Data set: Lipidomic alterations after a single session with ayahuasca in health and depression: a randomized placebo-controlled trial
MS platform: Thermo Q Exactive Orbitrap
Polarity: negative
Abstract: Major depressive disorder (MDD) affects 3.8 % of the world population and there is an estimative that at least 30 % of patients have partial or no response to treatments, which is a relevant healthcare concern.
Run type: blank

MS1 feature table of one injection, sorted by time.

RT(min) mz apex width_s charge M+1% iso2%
0.07 210.9210 1.3e5 9 - - -
0.07 132.9542 9.1e4 12 - - -
0.08 113.0244 9.1e4 9 - - -
0.08 345.1554 9.1e4 3 - - -
0.08 255.0876 8.0e4 5 - - -
0.08 257.1760 7.2e4 6 - - -
0.09 330.8417 1.2e5 6 - - -
0.09 297.2797 1.1e5 4 - - -
0.09 579.5346 8.7e4 4 - - -
0.09 549.0952 8.1e4 9 - - -
0.10 339.3263 1.1e5 3 - - -
0.10 465.4308 1.0e5 4 - - -
0.10 208.0154 7.7e4 6 - - -
0.12 330.8922 3.1e5 9 - - -
0.12 208.9451 2.8e5 7 - - -
0.12 174.9374 2.4e5 8 - - -
0.12 163.0247 2.3e5 8 - - -
0.12 418.9078 1.8e5 6 - - -
0.12 504.8567 1.7e5 5 - - -
0.12 262.9531 1.4e5 6 - - -
0.12 217.0348 9.5e4 7 - - -
0.12 333.1552 9.1e4 7 - - -
0.12 233.1028 8.9e4 7 - - -
0.12 369.3008 8.3e4 6 - - -
0.12 413.8235 8.3e4 6 - - -
0.12 275.1135 8.1e4 12 - - -
0.12 360.9388 8.1e4 4 - - -
0.12 254.9114 8.1e4 5 - - -
0.13 125.9000 2.6e5 3 - - -
0.13 191.0197 2.1e5 10 - - -
0.13 252.9241 1.9e5 8 - - -
0.13 199.0068 9.4e4 6 - - -
0.13 300.9526 8.8e4 6 - - -
0.14 216.9091 2.6e5 8 - - -
0.14 350.8986 1.7e5 7 - - -
0.14 118.0411 8.2e4 18 - - -
0.14 158.9116 7.3e4 7 - - -
0.15 327.2537 1.1e5 14 - - -
0.15 312.7310 9.3e4 11 - - -
0.17 311.2954 8.5e4 11 - - -
0.17 261.0979 8.0e4 9 - - -
0.17 314.7288 6.6e4 9 - - -
0.18 125.9002 3.7e5 6 - - -
0.18 412.8403 1.7e5 11 - - -
0.19 136.8630 2.6e5 11 - - -
0.19 294.1792 9.5e4 8 - - -
0.19 339.2901 9.2e4 8 - - -
0.19 142.0120 8.6e4 20 - - -
0.19 127.0764 7.1e4 9 - - -
0.19 511.8083 6.8e4 6 - - -
0.20 221.8004 1.4e5 26 - - -
0.20 334.8634 1.2e5 15 - - -
0.20 209.0161 1.0e5 13 - - -
0.20 410.8173 8.3e4 16 - - -
0.20 375.1655 8.2e4 15 - - -
0.21 294.8958 8.0e4 22 - - -
0.21 298.9654 6.5e4 8 - - -
0.22 370.9226 9.4e4 28 - - -
0.22 154.9186 8.2e4 7 - - -
0.22 364.9851 6.9e4 4 - - -
0.24 253.9781 6.5e4 12 - - -
0.25 223.7982 2.1e5 18 - - -
0.25 502.8333 2.0e5 21 - - -
0.25 196.9025 1.7e5 14 - - -
0.25 504.8305 1.2e5 21 - - -
0.25 127.8973 1.1e5 37 - - -
0.25 388.8790 1.1e5 13 - - -
0.25 250.9352 9.7e4 12 - - -
0.25 235.9279 8.3e4 9 - - -
0.26 490.9577 1.1e5 11 - - -
0.26 218.9632 1.0e5 12 - - -
0.26 147.9464 9.8e4 30 - - -
0.26 287.1136 9.0e4 6 - - -
0.26 113.0244 7.2e4 13 - - -
0.26 213.1130 7.2e4 8 - - -
0.26 564.9939 6.9e4 9 - - -
0.27 195.9057 3.8e5 13 - - -
0.27 214.8326 1.8e5 14 - - -
0.27 192.9112 1.5e5 8 - - -
0.27 350.8499 9.7e4 28 - - -
0.27 213.0769 9.2e4 17 - - -
0.27 316.8858 9.1e4 17 - - -
0.27 377.0036 9.0e4 17 - - -
0.27 353.9487 8.8e4 22 - - -
0.27 351.8600 7.9e4 10 - - -
0.27 286.7826 6.9e4 9 - - -
0.28 425.8555 1.9e5 19 - - -
0.28 552.7662 1.6e5 24 - - -
0.28 432.9878 1.2e5 17 - - -
0.28 523.8399 9.0e4 18 - - -
0.28 345.1553 8.4e4 58 - - -
0.30 274.8797 2.5e5 22 - - -
0.30 273.8832 1.7e5 13 - - -
0.30 467.3112 1.6e5 7 - - -
0.30 407.9357 1.2e5 18 - - -
0.30 310.9481 8.8e4 21 - - -
0.30 369.8818 8.2e4 7 - - -
0.30 225.1132 6.9e4 9 - - -
0.31 426.8525 3.3e5 20 - - -
0.31 510.8096 2.2e5 28 - - -
0.31 467.3044 1.6e5 8 - - -
0.31 350.8723 1.1e5 20 - - -
0.31 285.2072 9.7e4 21 - - -
0.32 413.8733 2.0e5 21 - - -
0.32 600.8185 1.2e5 15 - - -
0.32 491.8507 9.5e4 7 - - -
0.32 259.0821 8.1e4 19 - - -
0.32 175.9541 8.1e4 23 - - -
0.32 319.1397 7.2e4 7 - - -
0.33 492.8482 1.6e5 16 - - -
0.33 276.9683 1.0e5 35 - - -
0.33 215.0562 6.7e4 10 - - -
0.33 282.9480 6.5e4 4 - - -
0.35 329.9584 1.6e5 26 - - -
0.35 519.2400 1.5e5 17 - - -
0.35 427.8520 1.0e5 20 - - -
0.35 401.2178 7.5e4 11 - - -
0.35 354.8537 7.4e4 7 - - -
0.36 598.8209 1.3e5 22 - - -
0.36 172.9500 1.1e5 9 - - -
0.36 299.1496 1.0e5 50 - - -
0.36 402.9950 9.2e4 7 - - -
0.36 117.0557 7.0e4 6 - - -
0.37 509.8120 3.2e5 25 - - -
0.37 490.8512 2.9e5 18 - - -
0.37 350.8604 2.2e5 15 - - -
0.37 360.9483 1.6e5 18 - - -
0.37 353.8565 9.8e4 9 - - -
0.37 511.8091 9.2e4 18 - - -
0.37 390.3121 8.5e4 6 - - -
0.37 145.0869 7.1e4 27 - - -
0.38 628.7462 3.2e5 27 1 53 -
0.38 378.9404 1.0e5 16 - - -
0.38 808.6457 9.6e4 18 - - -
0.38 359.1710 9.3e4 27 - - -
0.38 237.9574 8.9e4 18 - - -
0.38 216.0087 8.7e4 18 - - -
0.38 354.9456 7.5e4 13 - - -
0.38 153.0920 6.9e4 4 - - -
0.39 358.9515 3.4e5 19 - - -
0.39 125.9001 1.9e5 14 - - -
0.39 494.8279 1.5e5 24 - - -
0.39 650.7821 9.7e4 6 - - -
0.39 472.8418 9.5e4 13 - - -
0.39 183.0047 8.3e4 29 - - -
0.39 219.0873 7.8e4 14 - - -
0.39 710.7487 7.2e4 11 - - -
0.39 143.0348 6.9e4 18 - - -
0.40 393.9040 4.4e5 17 - - -
0.40 550.7687 3.7e5 25 - - -
0.40 406.9360 3.3e5 20 - - -
0.40 408.9328 1.5e5 22 - - -
0.40 243.1600 1.1e5 20 - - -
0.40 413.8235 1.0e5 18 - - -
0.40 470.8279 9.8e4 25 - - -
0.40 568.8281 9.2e4 17 - - -
0.40 549.8600 6.8e4 12 - - -
0.42 236.9530 3.4e5 20 - - -
0.42 237.9502 2.6e5 21 - - -
0.42 470.8845 2.5e5 12 - - -
0.42 394.8631 1.5e5 18 - - -
0.42 484.9130 8.4e4 17 - - -
0.42 387.2024 8.4e4 17 - - -
0.42 197.1184 8.2e4 6 - - -
0.42 225.1131 7.1e4 15 - - -
0.42 361.1869 6.9e4 9 - - -
0.43 401.2178 8.6e4 53 - - -
0.43 127.0764 7.6e4 69 - - -
0.43 290.1691 6.4e4 7 - - -
0.44 315.9350 1.2e5 15 - - -
0.44 548.8622 9.8e4 12 - - -
0.44 489.2476 9.0e4 19 - - -
0.44 353.8570 8.7e4 9 - - -
0.44 297.9170 7.4e4 12 - - -
0.45 435.8608 1.5e5 33 - - -
0.45 625.8396 8.7e4 13 - - -
0.45 116.9345 7.7e4 53 - - -
0.45 249.1495 7.7e4 6 - - -
0.45 414.8208 7.1e4 11 - - -
0.45 131.0614 6.7e4 4 - - -
0.47 376.9439 1.8e5 16 - - -
0.47 512.8381 1.7e5 30 - - -
0.47 688.7129 1.4e5 15 - - -
0.47 394.9033 1.2e5 13 - - -
0.47 610.7891 1.1e5 31 - - -
0.47 573.8048 1.0e5 22 - - -
0.47 257.1396 7.8e4 4 - - -
0.47 503.0300 6.7e4 4 - - -
0.48 433.9550 2.0e5 23 - - -
0.48 471.8820 1.6e5 14 - - -
0.48 630.7431 1.6e5 25 - - -
0.48 296.9198 1.1e5 13 - - -
0.48 251.1482 7.4e4 6 - - -
0.48 310.9564 7.0e4 13 - - -
0.49 190.8946 1.6e5 21 - - -
0.49 155.1076 9.0e4 36 - - -
0.50 547.8626 3.1e5 15 - - -
0.50 451.8748 2.8e5 13 1 48 28
0.50 188.8975 2.5e5 21 - - -
0.50 230.9346 1.5e5 18 - - -
0.50 356.9762 1.5e5 39 - - -
0.50 490.8014 1.4e5 22 - - -
0.50 381.0324 1.3e5 23 - - -
0.50 529.8519 1.1e5 12 - - -
0.50 141.0111 9.0e4 9 - - -
0.50 574.8025 7.9e4 10 - - -
0.50 433.8320 7.4e4 7 - - -
0.50 513.8379 7.0e4 19 - - -
0.52 572.8052 2.1e5 33 - - -
0.52 766.6897 9.6e4 22 1 70 -
0.52 315.1811 7.6e4 8 - - -
0.52 303.1450 6.9e4 5 - - -
0.53 654.8080 1.0e5 23 - - -
0.53 689.7124 8.3e4 20 - - -
0.53 163.0400 8.0e4 12 - - -
0.54 278.0005 4.0e5 29 - - -
0.54 632.7714 8.8e4 23 - - -
0.54 149.0607 6.6e4 14 - - -
0.55 385.9703 2.1e5 23 1 25 -
0.55 452.0720 9.6e4 21 - - -
0.55 253.1443 7.2e4 32 - - -
0.55 434.9543 6.7e4 7 - - -
0.56 125.9000 1.6e5 3 - - -
0.56 458.0100 1.5e5 14 - - -
0.56 141.0109 1.2e5 4 - - -
0.56 271.2279 6.5e4 13 - - -
0.58 436.8581 9.5e4 30 - - -
0.59 307.9931 3.0e5 29 - - -
0.59 172.9500 1.3e5 19 - - -
0.59 225.7957 9.3e4 11 - - -
0.59 357.9745 8.3e4 18 - - -
0.59 154.9407 7.3e4 12 - - -
0.59 470.2795 7.2e4 10 - - -
0.59 154.9951 7.2e4 15 - - -
0.60 317.1603 1.0e5 25 - - -
0.60 382.0294 9.7e4 15 - - -
0.60 142.9097 9.3e4 15 - - -
0.60 251.9810 8.5e4 7 - - -
0.61 547.2606 9.0e4 13 - - -
0.63 130.9921 2.9e5 12 - - -
0.63 543.2840 7.7e4 18 - - -
0.63 213.1132 6.6e4 10 - - -
0.64 203.0233 8.1e4 14 - - -
0.64 374.9486 6.9e4 8 - - -
0.65 314.8732 1.1e5 25 - - -
0.65 392.8506 7.0e4 23 - - -
0.65 139.0231 6.8e4 9 - - -
0.66 141.0107 2.5e5 4 - - -
0.68 146.9596 9.7e4 4 - - -
0.71 467.3138 8.6e4 9 - - -
0.71 339.2902 6.7e4 21 - - -
0.73 140.9715 2.0e5 7 - - -
0.73 125.9000 1.4e5 9 - - -
0.73 303.1450 7.8e4 11 - - -
0.73 375.2022 6.6e4 5 - - -
0.74 171.9809 3.8e5 4 - - -
0.74 373.1864 2.9e5 6 - - -
0.74 126.9049 2.1e5 4 - - -
0.74 417.3219 8.4e4 49 - - -
0.74 525.0708 8.3e4 4 - - -
0.74 240.0590 7.9e4 10 - - -
0.75 283.9092 3.5e5 4 - - -
0.75 364.9509 2.7e5 5 - - -
0.75 244.9501 1.7e5 4 - - -
0.75 210.9216 1.6e5 4 - - -
0.75 196.9656 1.6e5 4 - - -
0.75 274.8966 1.6e5 6 - - -
0.75 117.0192 1.4e5 4 - - -
0.75 115.0036 1.1e5 4 - - -
0.75 172.9638 1.1e5 29 - - -
0.75 199.0526 1.0e5 41 - - -
0.75 300.0094 9.8e4 23 - - -
0.75 225.1492 8.6e4 5 - - -
0.75 352.9288 8.4e4 15 - - -
0.75 314.8889 7.8e4 8 - - -
0.75 143.0236 7.5e4 42 - - -
0.76 141.0215 4.0e5 57 - - -
0.76 418.9670 2.2e5 26 - - -
0.76 131.0349 2.0e5 5 - - -
0.76 601.3224 1.1e5 4 - - -
0.76 446.9542 9.8e4 4 - - -
0.76 388.0292 9.2e4 27 - - -
0.76 268.9325 9.0e4 5 - - -
0.77 116.9725 4.1e5 150 - - -
0.77 118.0411 1.1e5 9 - - -
0.77 187.1338 1.0e5 42 - - -
0.77 167.0712 8.9e4 9 - - -
0.77 229.1079 7.3e4 43 - - -
0.77 186.9291 6.8e4 5 - - -
0.78 440.9489 1.2e5 30 - - -
0.78 229.1443 8.5e4 11 - - -
0.78 113.0244 7.8e4 7 - - -
0.80 194.9397 1.6e5 38 - - -
0.80 329.1605 7.7e4 79 - - -
0.80 111.0200 7.2e4 7 - - -
0.81 144.0276 2.8e5 8 - - -
0.81 146.9717 1.7e5 15 - - -
0.81 146.9609 1.7e5 5 - - -
0.81 181.0094 1.6e5 29 - - -
0.81 315.1448 1.5e5 7 - - -
0.81 469.0289 1.3e5 20 - - -
0.81 203.0925 9.3e4 10 - - -
0.81 159.1025 8.8e4 29 - - -
0.81 258.0227 8.6e4 7 - - -
0.81 146.9179 8.1e4 58 - - -
0.81 176.9835 8.0e4 18 - - -
0.81 616.8228 7.9e4 32 - - -
0.81 274.8789 7.5e4 15 - - -
0.82 276.9429 3.4e5 38 - - -
0.82 148.9700 3.3e5 167 - - -
0.82 396.8762 1.6e5 35 - - -
0.82 118.9695 1.5e5 55 - - -
0.82 131.0712 1.2e5 10 - - -
0.82 186.1135 1.1e5 5 - - -
0.82 327.1432 9.8e4 7 - - -
0.82 168.0233 8.6e4 5 - - -
0.82 153.0921 8.1e4 29 - - -
0.82 259.1186 7.9e4 140 - - -
0.82 137.0356 6.6e4 4 - - -
0.83 496.8898 1.5e5 32 - - -
0.83 373.0103 1.1e5 27 - - -
0.83 345.0152 1.1e5 21 - - -
0.83 149.0606 1.0e5 9 - - -
0.83 257.0518 7.9e4 33 - - -
0.85 141.0611 2.5e5 12 - - -
0.85 309.1708 1.6e5 5 - - -
0.85 228.1602 1.3e5 4 - - -
0.85 125.9000 1.3e5 4 - - -
0.85 173.1181 1.2e5 12 - - -
0.85 301.1206 7.6e4 4 - - -
0.85 382.9148 7.5e4 9 - - -
0.85 147.0129 7.2e4 16 - - -
0.85 217.1081 6.6e4 7 - - -
0.86 242.1761 3.9e5 5 - - -
0.86 473.2752 3.3e5 5 1 29 -
0.86 358.9452 2.5e5 32 - - -
0.86 500.9156 1.2e5 21 - - -
0.86 168.9993 7.7e4 18 - - -
0.87 375.1784 2.1e5 4 - - -
0.87 236.1051 2.1e5 5 - - -
0.87 759.4647 1.8e5 5 1 46 -
0.87 221.1545 1.5e5 4 - - -
0.87 378.1527 9.7e4 4 - - -
0.87 194.9885 6.9e4 11 - - -
0.88 418.9127 3.0e5 33 - - -
0.88 239.1288 2.5e5 7 - - -
0.88 269.1311 1.7e5 3 - - -
0.88 195.1388 1.1e5 7 - - -
0.88 339.2900 8.6e4 8 - - -
0.88 474.9079 8.5e4 55 - - -
0.90 265.1480 3.0e5 5 - - -
0.90 224.0232 2.2e5 36 - - -
0.90 478.9337 1.8e5 34 - - -
0.90 263.0124 1.6e5 10 - - -
0.90 218.9632 1.1e5 49 - - -
0.90 396.1461 9.3e4 25 - - -
0.90 298.1559 7.0e4 9 - - -
0.90 358.8911 6.6e4 8 - - -
0.91 312.1720 2.1e5 6 - - -
0.91 556.8563 1.7e5 30 - - -
0.91 316.9242 1.6e5 66 - - -
0.91 297.0077 1.3e5 32 - - -
0.91 235.9208 6.6e4 4 - - -
0.92 336.9095 3.4e5 38 1 20 -
0.92 474.8536 2.3e5 50 - - -
0.92 332.8838 1.6e5 55 - - -
0.92 240.9452 1.1e5 18 - - -
0.92 654.8079 1.1e5 41 - - -
0.92 436.8579 8.6e4 10 - - -
0.92 327.0002 7.7e4 36 - - -
0.92 173.0455 7.1e4 32 - - -
0.93 397.9306 1.2e5 15 - - -
0.93 404.1042 1.1e5 4 - - -
0.93 125.8997 1.0e5 10 - - -
0.93 377.0851 7.6e4 4 - - -
0.93 516.8092 7.2e4 9 - - -
0.94 334.9382 7.3e4 4 - - -
0.94 131.0614 6.6e4 72 - - -
0.96 146.9717 1.3e5 10 - - -
0.97 141.0618 2.4e5 8 - - -
0.97 197.9630 2.1e5 26 - - -
0.97 146.9597 1.6e5 13 - - -
0.97 127.9965 1.3e5 30 - - -
0.97 195.0865 8.9e4 9 - - -
0.97 283.0286 8.9e4 48 - - -
0.97 147.0130 8.5e4 39 - - -
0.97 175.0974 8.2e4 14 - - -
0.97 463.0121 8.2e4 34 - - -
0.97 231.9434 8.2e4 10 - - -
0.97 331.1761 6.9e4 10 - - -
0.98 277.1808 3.1e5 4 1 24 -
0.98 143.9913 2.8e5 60 - - -
0.98 144.0276 2.0e5 13 - - -
0.98 291.0075 1.8e5 32 - - -
0.98 209.0042 1.8e5 32 - - -
0.98 169.1234 7.1e4 12 - - -
0.99 229.1443 6.7e4 22 - - -
1.00 125.9001 1.3e5 14 - - -
1.00 241.1808 8.9e4 75 - - -
1.00 283.1184 7.4e4 7 - - -
